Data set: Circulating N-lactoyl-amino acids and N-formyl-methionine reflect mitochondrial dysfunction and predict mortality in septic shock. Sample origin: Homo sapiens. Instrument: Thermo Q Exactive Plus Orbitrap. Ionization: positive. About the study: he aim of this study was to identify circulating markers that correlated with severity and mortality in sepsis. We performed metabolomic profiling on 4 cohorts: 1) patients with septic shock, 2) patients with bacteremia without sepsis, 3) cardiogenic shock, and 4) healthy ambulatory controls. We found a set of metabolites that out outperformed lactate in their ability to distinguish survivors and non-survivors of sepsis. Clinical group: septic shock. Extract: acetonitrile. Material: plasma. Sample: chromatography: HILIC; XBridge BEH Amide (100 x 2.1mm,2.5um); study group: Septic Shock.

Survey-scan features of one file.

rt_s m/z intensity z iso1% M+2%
279 283.163 1.4e5 - - -
279 246.133 1.1e5 - - -
279 141.066 9.5e4 - - -
279 254.132 9.3e4 - - -
279 141.040 9.2e4 - - -
279 258.144 8.3e4 - - -
279 627.167 7.2e4 - - -
279 114.038 6.4e4 - - -
279 96.038 5.8e4 - - -
280 220.021 7.0e5 - - -
280 558.162 5.0e5 1 26 -
280 317.207 1.8e5 - - -
280 141.102 1.5e5 - - -
280 139.086 9.0e4 - - -
280 123.056 8.9e4 - - -
280 222.183 5.7e4 - - -
280 314.147 5.6e4 - - -
282 118.044 5.8e5 - - -
282 201.984 4.5e5 - - -
282 444.096 2.8e5 - - -
282 633.143 2.5e5 - - -
282 189.069 1.9e5 - - -
282 693.361 1.4e5 - - -
282 124.039 1.1e5 - - -
282 565.170 1.0e5 - - -
282 691.101 5.8e4 - - -
282 132.989 5.8e4 - - -
282 205.086 5.8e4 - - -
282 184.046 5.6e4 - - -
282 263.984 5.3e4 - - -
283 177.134 1.8e5 - - -
283 611.161 9.0e4 - - -
283 257.976 8.9e4 - - -
283 490.990 8.5e4 - - -
284 98.096 5.6e5 - - -
284 427.023 4.4e5 - - -
284 202.155 2.7e5 - - -
284 242.002 2.1e5 - - -
284 129.102 1.8e5 - - -
284 609.327 1.1e5 - - -
284 185.004 9.3e4 - - -
284 166.107 7.6e4 - - -
285 244.079 8.2e5 1 8 -
285 228.010 7.4e5 1 5 -
285 175.108 6.0e5 1 8 -
285 433.031 5.1e5 1 15 -
285 307.026 4.4e5 - - -
285 799.109 2.8e5 1 24 -
285 243.984 1.9e5 - - -
285 107.049 1.5e5 - - -
285 251.196 1.5e5 - - -
285 164.070 1.4e5 - - -
285 449.005 1.3e5 - - -
285 616.070 1.0e5 - - -
285 306.030 9.9e4 - - -
285 323.000 9.7e4 - - -
285 293.056 9.3e4 - - -
285 260.053 9.1e4 - - -
285 179.005 8.0e4 - - -
285 222.016 6.8e4 - - -
285 636.086 6.7e4 - - -
286 95.049 9.4e5 1 7 -
286 134.117 7.3e5 1 9 -
286 226.045 5.7e5 - - -
286 204.063 5.5e5 - - -
286 118.065 5.4e5 - - -
286 121.065 3.4e5 - - -
286 126.066 3.0e5 - - -
286 258.108 2.9e5 - - -
286 183.078 2.5e5 - - -
286 137.060 1.5e5 - - -
286 349.073 1.5e5 - - -
286 638.052 1.4e5 - - -
286 348.068 1.2e5 - - -
286 495.075 1.1e5 - - -
286 109.065 1.0e5 - - -
286 843.072 9.0e4 - - -
286 206.028 8.1e4 - - -
286 201.160 7.7e4 - - -
286 501.198 7.4e4 - - -
286 190.026 7.2e4 - - -
286 77.038 6.9e4 - - -
286 292.065 5.5e4 - - -
286 267.059 5.2e4 - - -
286 438.234 5.1e4 - - -
286 188.070 4.9e4 - - -
286 108.044 4.4e4 - - -
286 142.123 4.2e4 - - -
286 231.074 3.8e4 - - -
288 134.060 1.4e5 - - -
288 550.193 9.2e4 - - -
288 257.053 7.5e4 - - -
288 216.027 6.9e4 - - -
288 281.030 6.7e4 - - -
289 241.079 4.4e5 1 12 -
289 245.948 3.0e5 - - -
289 408.073 2.4e5 - - -
289 372.066 2.2e5 - - -
289 344.158 1.3e5 - - -
289 413.083 9.9e4 - - -
289 385.070 7.0e4 - - -
290 246.108 8.2e5 1 13 -
290 196.023 8.0e5 - - -
290 486.186 7.2e5 1 29 -
290 345.129 5.3e5 1 15 -
290 390.105 4.9e5 - - -
290 407.075 4.9e5 - - -
290 509.176 4.8e5 1 26 -
290 201.984 4.3e5 - - -
290 90.091 1.9e5 - - -
290 159.113 1.7e5 - - -
290 144.009 1.6e5 - - -
290 406.079 1.5e5 - - -
290 765.333 1.4e5 - - -
290 223.966 1.4e5 - - -
290 169.058 1.3e5 - - -
290 147.076 1.2e5 - - -
290 187.108 1.2e5 - - -
290 219.097 1.1e5 - - -
290 337.109 1.0e5 - - -
290 110.060 8.7e4 - - -
290 383.057 8.6e4 - - -
290 103.050 7.8e4 - - -
290 181.046 7.7e4 - - -
290 110.071 7.1e4 - - -
290 198.021 6.8e4 - - -
290 203.043 6.8e4 - - -
290 115.087 6.4e4 - - -
290 268.090 6.0e4 - - -
290 147.113 5.5e4 - - -
290 194.102 5.5e4 - - -
290 168.044 5.5e4 - - -
290 477.212 5.4e4 - - -
290 165.991 4.7e4 - - -
290 130.159 4.1e4 - - -
290 225.207 3.9e4 - - -
291 366.058 9.4e5 1 13 -
291 152.071 6.1e5 1 11 -
291 129.066 3.4e5 - - -
291 175.071 2.9e5 - - -
291 188.103 2.9e5 - - -
291 328.102 2.0e5 - - -
291 319.063 1.7e5 - - -
291 337.175 1.6e5 1 23 -
291 136.043 1.4e5 - - -
291 307.096 1.2e5 - - -
291 318.181 9.7e4 - - -
291 212.114 9.3e4 - - -
291 201.087 9.2e4 - - -
291 103.087 7.0e4 - - -
291 495.976 6.4e4 - - -
291 121.012 5.8e4 - - -
291 94.065 4.5e4 - - -
291 203.979 4.0e4 - - -
292 160.097 4.7e5 - - -
292 74.024 3.9e5 - - -
292 155.081 3.2e5 - - -
292 157.097 2.6e5 - - -
292 162.050 2.0e5 - - -
292 315.105 1.7e5 - - -
292 641.317 9.7e4 - - -
292 96.081 8.6e4 - - -
292 171.981 8.2e4 - - -
292 485.162 7.7e4 - - -
292 159.064 6.2e4 - - -
292 784.580 6.1e4 - - -
292 172.097 4.5e4 - - -
292 188.092 4.5e4 - - -
292 169.097 3.8e4 - - -
292 245.124 3.5e4 - - -
293 98.035 2.2e5 - - -
293 115.061 2.0e5 - - -
293 315.127 1.4e5 - - -
293 817.041 1.3e5 - - -
293 444.310 7.0e4 - - -
293 810.599 6.9e4 1 59 -
293 763.316 6.7e4 - - -
293 156.065 6.1e4 - - -
293 279.134 4.9e4 - - -
293 171.113 4.8e4 - - -
293 260.160 3.4e4 - - -
293 133.097 3.3e4 - - -
295 398.033 8.5e5 1 6 14
295 104.082 5.6e5 - - -
295 773.076 5.5e5 - - -
295 251.036 5.1e5 - - -
295 108.011 4.4e5 - - -
295 493.130 3.6e5 - - -
295 273.018 3.1e5 - - -
295 545.029 2.8e5 - - -
295 254.106 2.7e5 - - -
295 158.081 2.3e5 - - -
295 618.145 2.2e5 - - -
295 795.058 2.0e5 - - -
295 775.073 2.0e5 - - -
295 127.021 2.0e5 - - -
295 670.044 1.7e5 1 35 -
295 118.072 1.5e5 - - -
295 145.134 1.4e5 - - -
295 99.067 1.4e5 - - -
295 648.062 1.4e5 - - -
295 143.048 1.2e5 - - -
295 376.051 1.0e5 - - -
295 127.019 8.2e4 - - -
295 120.102 8.0e4 - - -
295 692.025 8.0e4 - - -
295 482.522 7.4e4 - - -
295 368.115 7.4e4 - - -
295 283.082 6.6e4 - - -
295 399.147 6.6e4 - - -
295 797.054 5.7e4 - - -
295 286.107 5.3e4 - - -
295 187.071 5.0e4 - - -
295 153.066 5.0e4 - - -
295 787.602 4.6e4 - - -
295 435.989 4.4e4 - - -
295 145.061 4.2e4 - - -
296 294.154 8.2e5 1 14 -
296 322.156 6.5e5 - - -
296 300.175 5.9e5 - - -
296 420.015 4.8e5 - - -
296 167.048 2.9e5 - - -
296 145.049 2.2e5 - - -
296 207.130 2.2e5 - - -
296 381.105 1.9e5 - - -
296 125.071 1.6e5 - - -
296 163.978 1.4e5 - - -
296 332.110 1.4e5 - - -
296 397.079 9.9e4 - - -
296 567.012 9.9e4 - - -
296 839.021 9.2e4 - - -
296 393.127 9.0e4 - - -
297 316.982 2.7e5 - - -
297 441.997 2.5e5 - - -
297 174.112 2.4e5 - - -
297 295.000 2.2e5 - - -
297 475.063 1.7e5 - - -
297 341.066 1.4e5 - - -
297 588.993 7.8e4 - - -
297 95.024 5.8e4 - - -
298 185.960 2.6e5 - - -
298 104.992 2.6e5 - - -
298 350.049 2.1e5 - - -
298 321.202 1.7e5 - - -
298 242.079 1.6e5 - - -
299 205.121 9.4e5 - - -
299 137.071 7.1e5 - - -
299 145.049 5.8e5 - - -
299 100.112 2.5e5 - - -
299 86.032 2.0e5 - - -
299 208.139 1.7e5 - - -
301 160.034 8.9e5 - - -
301 252.115 7.6e5 - - -
301 167.031 4.2e5 - - -
301 230.152 2.7e5 - - -
301 184.058 2.1e5 - - -
301 262.069 1.1e5 - - -
302 251.136 4.7e5 - - -
302 552.113 3.9e5 - - -
302 188.176 3.5e5 - - -
302 157.097 3.1e5 - - -
302 95.060 3.1e5 - - -
302 197.090 2.9e5 - - -
302 408.073 2.6e5 - - -
302 195.074 2.6e5 - - -
302 204.025 2.4e5 - - -
302 228.010 1.9e5 - - -
302 430.161 1.7e5 - - -
302 525.176 1.4e5 - - -
302 359.135 1.3e5 - - -
302 433.236 1.3e5 - - -
302 780.550 1.1e5 - - -
302 87.055 7.6e4 - - -
302 126.091 7.3e4 - - -
302 122.060 6.7e4 - - -
303 530.131 9.4e5 1 27 -
303 134.092 8.1e5 - - -
303 175.108 7.4e5 - - -
303 224.113 5.9e5 - - -
303 212.103 5.7e5 - - -
303 131.081 5.1e5 - - -
303 187.116 4.4e5 - - -
303 230.133 3.6e5 - - -
303 203.060 3.5e5 - - -
303 219.047 3.0e5 - - -
303 359.124 2.8e5 - - -
303 209.081 2.3e5 - - -
303 271.090 2.2e5 - - -
303 225.067 2.2e5 - - -
303 255.095 2.2e5 - - -
303 226.069 2.1e5 - - -
303 203.065 2.0e5 - - -
303 231.134 2.0e5 - - -
303 167.074 1.7e5 - - -
303 98.060 1.7e5 - - -
303 243.038 1.5e5 - - -
303 307.065 1.2e5 - - -
303 136.037 1.2e5 - - -
303 501.198 1.2e5 - - -
303 189.087 1.1e5 - - -
303 419.103 8.3e4 - - -
303 203.148 7.8e4 - - -
303 203.084 7.4e4 - - -
303 546.104 7.2e4 - - -
303 203.020 6.7e4 - - -
304 395.156 3.3e5 - - -
304 413.123 1.0e5 - - -
304 541.083 1.0e5 - - -
304 71.062 8.6e4 - - -
304 158.092 8.5e4 - - -
304 164.128 7.2e4 - - -
305 383.116 9.0e5 - - -
305 116.062 7.4e5 - - -
305 643.379 6.1e5 1 39 -
305 80.948 5.8e5 - - -
305 288.084 3.9e5 - - -
305 130.050 3.3e5 - - -
305 145.097 3.1e5 - - -
305 177.087 2.7e5 - - -
305 567.277 2.7e5 - - -
305 227.083 2.6e5 - - -
305 187.071 1.7e5 - - -
305 425.187 1.7e5 - - -
305 664.307 1.3e5 - - -
305 242.113 1.3e5 - - -
305 174.124 1.3e5 - - -
305 432.310 1.1e5 - - -
305 486.187 1.1e5 - - -
305 413.095 8.8e4 - - -
305 427.184 6.7e4 - - -
305 108.048 6.3e4 - - -
305 477.150 4.9e4 - - -
306 397.122 7.7e5 1 9 -
306 190.059 7.4e5 - - -
306 174.087 7.2e5 - - -
306 391.101 6.8e5 - - -
306 249.065 6.6e5 - - -
306 118.122 6.0e5 - - -
306 225.047 4.9e5 - - -
306 161.128 4.5e5 - - -
306 221.063 4.4e5 - - -
306 269.124 3.2e5 - - -
306 243.095 2.6e5 - - -
306 390.105 2.1e5 - - -
306 670.317 2.0e5 - - -
306 408.095 1.8e5 - - -
306 568.192 1.8e5 - - -
306 396.126 1.7e5 - - -
306 266.102 1.5e5 - - -
306 212.040 1.5e5 - - -
306 103.050 1.1e5 - - -
306 414.300 1.1e5 - - -
306 783.572 9.0e4 1 65 -
306 201.984 8.7e4 - - -
306 205.082 8.7e4 - - -
306 99.067 8.3e4 - - -
306 488.178 7.5e4 - - -
306 261.011 7.5e4 - - -
306 350.084 7.2e4 - - -
306 318.059 7.0e4 - - -
306 418.131 6.7e4 - - -
306 806.566 6.6e4 - - -
306 206.102 6.5e4 - - -
306 76.039 6.5e4 - - -
306 94.065 6.3e4 - - -
306 328.139 6.0e4 - - -
306 466.196 5.9e4 - - -
306 303.191 5.3e4 - - -
306 653.244 5.1e4 - - -
306 224.043 4.9e4 - - -
307 626.353 7.6e5 1 35 -
307 218.113 7.2e5 - - -
307 384.158 6.6e5 1 21 -
307 201.087 6.0e5 - - -
307 117.068 5.7e5 - - -
307 245.150 5.2e5 1 15 -
307 194.118 4.8e5 1 12 -
307 509.163 4.5e5 - - -
307 758.569 3.1e5 - - -
307 115.050 3.1e5 - - -
307 261.088 3.0e5 - - -
307 241.129 2.7e5 - - -
307 159.076 2.5e5 - - -
307 126.055 2.2e5 - - -
307 119.049 2.2e5 - - -
307 403.141 2.1e5 - - -
307 160.060 2.1e5 - - -
307 504.207 2.0e5 - - -
307 760.584 1.6e5 - - -
307 178.071 1.4e5 - - -
307 201.098 1.3e5 - - -
307 196.082 1.3e5 - - -
307 111.092 1.2e5 - - -
307 187.079 1.2e5 - - -
307 126.066 1.2e5 - - -
307 220.118 1.1e5 - - -
307 98.035 1.1e5 - - -
307 546.211 1.0e5 - - -
307 529.142 1.0e5 - - -
307 103.054 9.9e4 - - -
